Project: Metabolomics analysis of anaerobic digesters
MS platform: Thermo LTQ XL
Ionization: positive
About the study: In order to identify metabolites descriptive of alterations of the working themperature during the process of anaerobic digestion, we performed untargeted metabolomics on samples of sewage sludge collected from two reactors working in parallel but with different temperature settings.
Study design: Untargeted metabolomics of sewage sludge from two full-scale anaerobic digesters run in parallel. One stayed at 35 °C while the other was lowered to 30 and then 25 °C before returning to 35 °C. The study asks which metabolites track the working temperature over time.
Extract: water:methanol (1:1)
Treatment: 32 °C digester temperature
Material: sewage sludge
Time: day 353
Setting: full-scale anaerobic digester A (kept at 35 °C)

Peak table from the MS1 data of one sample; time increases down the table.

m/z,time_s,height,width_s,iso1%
325.073,334,1.5e4,11,-
284.221,334,1.0e4,21,-
207.159,334,9.7e3,15,-
268.096,335,1.9e4,23,-
263.009,335,1.4e4,99,-
223.038,335,8.0e3,9,-
571.219,335,7.6e3,33,-
83.060,336,2.9e4,88,-
105.042,336,1.7e4,37,-
286.106,336,1.7e4,29,-
333.263,336,7.7e3,10,-
239.106,336,7.7e3,18,-
60.044,337,3.3e5,14,-
286.120,337,1.8e4,40,-
319.303,337,1.1e4,20,-
69.044,338,2.4e5,15,-
144.982,338,2.3e5,9,3
179.972,338,1.4e4,16,-
166.974,339,1.5e4,30,-
268.098,339,1.2e4,5,-
269.100,339,8.5e3,6,-
200.902,340,2.4e4,45,-
210.079,340,8.0e3,38,-
152.056,341,1.2e5,7,-
318.300,341,6.0e4,32,-
114.091,341,1.7e4,10,-
81.044,341,1.1e4,7,-
111.066,342,5.0e4,34,-
386.238,342,2.7e4,24,-
168.933,342,1.4e4,11,-
269.106,342,1.2e4,17,-
419.276,342,7.8e3,14,-
146.980,343,7.3e4,48,-
81.987,343,5.7e4,26,-
182.948,343,1.8e4,41,-
103.955,343,8.4e3,46,-
184.928,343,8.1e3,18,-
397.294,343,8.0e3,17,-
89.034,344,8.6e3,30,-
244.263,345,5.3e4,33,19
372.347,345,2.0e4,38,-
152.959,345,1.5e4,26,-
326.068,345,1.2e4,7,-
364.091,345,9.6e3,37,-
300.965,345,1.1e4,27,-
88.075,346,2.4e5,13,2
205.118,346,1.1e4,14,-
433.283,346,8.5e3,35,-
404.249,347,1.6e4,36,-
114.091,347,1.3e4,5,-
325.072,347,1.2e4,8,-
288.117,347,1.2e4,16,-
131.081,347,8.9e3,48,-
152.056,348,3.8e5,6,-
120.966,348,8.7e3,8,-
206.024,348,8.1e3,40,-
60.044,349,3.3e5,5,-
294.154,349,3.0e4,11,15
315.084,349,3.0e4,10,-
181.028,349,1.9e4,32,-
277.128,349,1.4e4,15,-
553.209,349,1.4e4,17,-
65.019,349,8.2e3,30,-
432.280,350,5.2e4,37,-
258.181,350,3.1e4,27,-
513.203,350,2.3e4,19,-
325.072,350,1.9e4,23,-
81.520,350,1.1e4,25,-
342.212,350,1.1e4,24,-
138.091,350,9.1e3,36,-
313.154,350,7.9e3,25,-
286.107,351,1.7e4,19,-
184.928,351,8.0e3,25,-
246.242,352,8.4e3,24,-
397.294,353,1.0e4,9,-
82.052,353,7.8e3,48,-
104.992,354,2.7e4,8,-
96.921,354,2.6e4,3,-
112.052,354,1.6e4,15,-
113.070,354,1.4e4,10,-
80.948,354,1.1e4,15,-
424.363,354,9.3e3,15,-
326.065,355,1.2e4,21,-
60.044,355,2.9e5,6,-
453.209,355,1.3e4,33,-
233.914,355,7.5e3,23,-
268.104,356,1.9e5,36,9
140.001,356,2.0e4,14,-
448.275,356,1.8e4,34,-
96.921,356,1.7e4,18,-
324.069,357,1.6e5,53,-
112.896,357,1.9e4,16,-
553.209,357,9.3e3,13,-
69.044,358,2.1e5,15,3
339.141,358,6.1e4,19,17
165.113,358,3.0e4,23,-
272.258,358,7.5e3,29,-
455.188,359,2.3e5,18,19
370.331,359,1.4e4,9,-
495.194,359,1.2e4,17,-
286.108,359,1.1e4,10,-
326.068,359,1.0e4,24,-
266.053,360,6.4e4,20,-
290.085,360,1.2e4,5,-
364.305,360,1.1e4,18,-
250.079,360,9.3e3,32,-
300.289,360,8.6e3,9,-
205.874,361,7.8e3,6,-
60.044,362,2.7e5,5,-
287.116,362,5.8e4,8,-
379.147,362,1.9e4,19,-
316.234,362,7.9e3,23,-
165.113,363,3.8e4,24,-
153.059,363,1.4e4,39,-
398.341,363,1.0e4,7,-
114.892,363,9.6e3,12,-
485.355,363,9.1e3,6,-
274.237,363,8.2e3,32,-
112.895,364,2.7e4,20,-
165.109,364,2.4e4,5,-
80.993,364,1.3e4,26,-
164.113,364,1.3e4,24,-
469.337,364,1.1e4,17,-
79.988,364,1.1e4,7,-
79.990,364,8.9e3,7,-
385.234,364,8.8e3,20,-
216.159,364,8.7e3,11,-
302.268,364,8.1e3,16,-
120.966,364,1.1e4,7,-
267.057,364,8.6e3,8,-
60.044,365,2.6e5,4,-
101.071,366,1.4e5,36,-
113.071,366,1.4e4,21,-
286.150,367,4.1e4,16,17
83.060,367,1.8e4,9,-
114.091,367,1.5e4,37,-
60.044,368,2.6e5,7,-
104.992,368,2.9e4,11,-
491.318,368,7.7e3,13,-
120.966,369,2.2e4,15,-
124.086,369,1.9e4,54,-
430.264,370,1.8e4,24,-
469.203,370,1.1e4,33,-
344.227,371,1.4e4,16,-
381.152,371,9.5e3,15,-
334.295,372,8.3e3,9,-
290.085,373,7.8e3,19,-
471.182,374,2.8e4,21,33
511.395,375,1.4e5,17,-
190.012,375,3.4e4,28,-
254.175,375,2.2e4,15,-
112.895,375,2.1e4,17,-
498.400,375,1.6e4,18,-
268.097,375,1.2e4,15,-
475.344,375,9.9e3,5,-
60.044,376,2.4e5,4,-
306.059,377,6.2e4,29,-
326.378,377,3.4e4,7,-
477.331,377,3.2e4,16,-
120.966,377,9.4e3,8,-
207.159,377,7.8e3,8,-
475.339,378,1.9e4,12,-
453.357,378,1.8e4,12,-
453.331,378,1.8e4,15,-
453.325,378,1.5e4,15,-
269.107,378,1.3e4,18,-
507.368,378,8.2e3,5,-
512.399,379,3.7e4,14,-
475.308,379,1.2e4,13,-
60.044,380,2.6e5,4,-
497.234,380,2.4e4,14,-
476.306,381,6.3e4,22,-
286.310,381,8.6e3,17,-
459.350,383,1.5e4,24,-
270.315,383,1.4e4,10,-
342.212,384,4.4e4,19,15
381.152,384,2.1e4,15,-
114.091,384,1.5e4,33,-
477.309,384,1.1e4,25,-
487.177,384,1.4e4,12,-
479.275,384,1.1e4,15,-
113.071,384,8.1e3,11,-
244.092,385,1.8e5,24,11
101.071,386,2.7e5,13,-
79.989,386,2.6e5,14,-
406.202,386,1.1e5,32,-
118.086,386,5.9e4,47,-
360.222,386,2.9e4,24,-
474.290,386,2.0e4,36,-
363.141,386,1.7e4,28,-
164.106,386,1.4e4,30,-
60.044,387,2.9e5,4,2
304.299,387,8.1e4,9,21
176.139,387,2.4e4,17,-
302.269,387,1.5e4,11,-
400.357,387,1.4e4,16,-
399.358,387,1.2e4,29,-
419.276,387,1.0e4,30,-
302.146,387,9.5e3,10,-
340.357,387,9.1e3,6,-
415.324,388,7.5e3,21,-
407.205,389,3.6e4,24,-
165.109,389,3.6e4,15,-
282.048,389,2.6e4,19,-
260.221,389,7.6e3,14,-
60.044,391,3.1e5,7,2
274.264,391,3.3e4,16,-
111.066,391,1.6e4,5,-
113.071,391,1.1e4,15,-
513.230,391,1.0e4,27,-
274.237,392,1.6e4,12,-
503.376,392,1.1e4,39,-
274.212,392,9.6e3,12,-
300.289,393,3.7e5,8,13
358.342,393,1.1e5,9,21
124.087,393,1.1e4,13,-
212.118,393,9.7e3,25,-
112.888,393,9.1e3,17,-
287.277,393,8.4e3,10,-
60.044,394,3.0e5,6,-
81.987,394,1.4e4,13,-
216.159,394,1.3e4,15,-
223.074,394,1.1e4,18,-
523.302,394,9.9e3,37,-
274.281,395,7.1e4,20,26
286.273,395,5.0e4,9,-
274.284,395,3.6e4,13,-
274.279,396,1.2e5,14,15
111.066,396,1.8e4,14,-
274.238,396,1.6e4,10,-
369.428,396,8.8e3,18,-
274.292,397,1.7e4,10,-
272.258,398,2.1e5,9,12
274.266,398,9.3e4,14,-
330.311,398,5.0e4,13,21
274.142,398,2.2e4,15,-
276.280,399,8.5e4,15,-
368.425,399,3.0e4,14,-
274.251,399,1.7e4,17,-
306.080,399,1.0e4,23,-
242.284,400,1.8e5,30,12
287.116,400,4.9e4,39,-
274.287,400,3.4e4,20,-
358.367,400,2.8e4,38,26
274.209,400,1.2e4,18,-
274.339,400,1.1e4,18,-
275.285,400,1.1e4,10,-
60.044,401,3.2e5,6,-
258.242,401,3.2e5,8,10
318.279,401,2.8e4,11,17
275.272,401,2.7e4,13,-
275.269,401,2.2e4,8,-
274.256,401,1.8e4,16,-
274.295,401,1.5e4,14,-
303.308,401,1.5e4,32,-
274.248,401,1.2e4,16,-
274.302,401,1.2e4,12,-
146.980,401,1.1e4,23,-
274.293,401,1.0e4,11,-
170.128,401,9.1e3,15,-
585.426,401,8.3e3,12,-
520.331,402,5.8e4,18,24
541.261,402,2.0e4,20,-
354.337,402,7.9e3,7,-
322.054,403,3.4e4,18,-
316.296,403,3.0e4,11,-
284.098,403,1.4e5,22,10
274.267,403,6.3e4,6,-
164.106,403,1.6e4,32,-
614.447,403,9.4e3,9,-
316.321,404,1.1e4,28,-
527.885,404,9.5e3,13,-
256.258,404,7.7e3,12,-
79.989,405,2.5e5,12,-
165.109,406,3.8e4,13,-
556.403,406,1.6e4,6,55
260.221,406,1.5e4,12,-
284.331,406,1.3e4,15,-
268.096,406,1.1e4,7,-
246.242,407,3.0e4,16,-
527.384,407,2.2e4,9,-
83.060,407,1.2e4,37,-
274.267,408,6.9e4,7,16
101.072,408,1.5e4,8,-
120.966,408,9.7e3,7,-
320.294,409,2.5e4,11,-
356.352,409,2.4e4,36,-
362.326,409,1.9e4,14,-
313.154,409,1.5e4,11,-
329.324,409,9.7e3,22,-
330.336,410,4.1e4,23,25
60.044,411,3.8e5,10,-
79.989,411,3.2e5,21,-
287.116,411,5.1e4,10,15
164.107,411,2.5e4,9,-
518.315,411,2.1e4,14,-
411.320,411,9.1e3,15,-
275.282,411,7.5e3,7,-
409.221,412,2.1e4,14,-
325.227,412,1.7e4,6,-
556.404,412,1.2e4,7,-
498.363,412,8.2e3,14,-
302.305,412,5.5e4,31,-
214.253,412,2.8e4,11,-
328.321,412,2.7e4,41,-
325.072,412,9.4e3,32,-
372.268,412,8.3e3,11,-
114.091,413,1.4e4,21,-
123.091,414,1.9e5,16,-
429.318,415,5.2e4,15,28
228.268,415,4.4e4,8,-
274.268,415,2.1e4,8,-
288.289,415,1.1e4,10,-
151.096,415,8.9e3,8,-
357.355,415,8.3e3,10,-
393.246,416,3.0e4,16,28
536.326,416,1.7e4,23,-
81.044,416,9.2e3,16,-
371.265,417,4.9e4,13,-
164.107,417,2.0e4,6,-
278.211,417,1.4e4,12,-
394.352,417,9.0e3,12,-
246.206,418,1.4e5,28,-
165.109,418,6.3e4,20,-
372.347,418,4.3e4,24,-
585.286,418,2.0e4,11,-
370.331,418,1.8e4,19,-
96.921,418,1.2e4,48,-
378.321,418,8.6e3,24,-
572.400,418,7.8e3,10,-
200.237,419,1.1e5,8,10
564.357,419,6.9e4,13,25
260.258,419,4.6e4,6,-
244.227,419,3.3e4,6,-
262.201,419,1.9e4,14,-
373.350,419,1.8e4,9,-
164.102,419,1.0e4,16,-
398.002,419,1.0e4,11,-
60.044,421,3.3e5,7,-
186.221,421,5.2e4,11,-
258.279,421,4.2e4,13,-
247.209,421,2.2e4,17,-
231.244,421,1.1e4,9,-
105.042,421,8.3e3,10,-
207.158,423,1.2e4,27,-
288.253,424,1.1e5,21,17
302.269,424,2.7e4,7,-
738.571,424,2.6e4,11,-
81.987,424,1.3e4,25,-
523.302,424,1.2e4,36,-
197.164,424,9.0e3,8,-
334.295,425,3.7e4,7,20
124.094,425,1.4e4,25,-
114.091,427,1.7e4,33,-
526.430,428,1.1e4,7,-
79.029,428,8.6e3,11,-
59.061,429,1.8e4,14,-
562.342,429,1.5e4,16,-
286.107,429,1.2e4,31,-
202.216,429,1.2e4,12,-
482.404,429,1.1e4,26,-
60.044,431,3.7e5,14,-
378.238,431,1.1e4,22,-
286.273,432,4.9e4,6,22
608.384,432,4.8e4,16,34
629.313,432,2.7e4,11,-
232.190,432,8.2e3,9,-
102.074,433,1.8e4,12,-
96.921,433,1.2e4,12,-
262.201,433,1.1e4,7,-
340.238,433,7.8e3,4,-
130.158,434,1.8e5,15,-
346.331,434,2.5e4,10,-
112.896,434,1.8e4,23,-
580.352,434,1.8e4,25,-
297.126,434,1.3e4,17,-
606.368,434,1.0e4,12,-
123.091,435,2.3e5,32,-
337.125,435,1.8e4,8,-
321.152,435,1.5e4,10,-
320.118,435,1.2e4,4,-
345.188,436,1.4e4,12,-
325.072,436,1.2e4,21,-
303.141,436,1.1e4,12,-
415.324,436,9.9e3,12,-
172.152,436,7.6e3,8,-
131.162,437,1.2e4,20,-
455.347,437,1.1e4,18,-
279.170,437,7.5e4,11,-
112.895,437,2.1e4,54,-
704.502,437,1.4e4,16,-
685.521,437,8.3e3,15,-
390.357,438,1.3e4,6,-
419.276,438,1.3e4,99,-
268.097,439,2.2e4,15,-
316.196,439,1.8e4,9,-
274.237,439,1.6e4,28,-
329.149,439,1.4e4,10,-
146.094,439,1.1e4,36,-
298.185,440,6.7e4,21,17
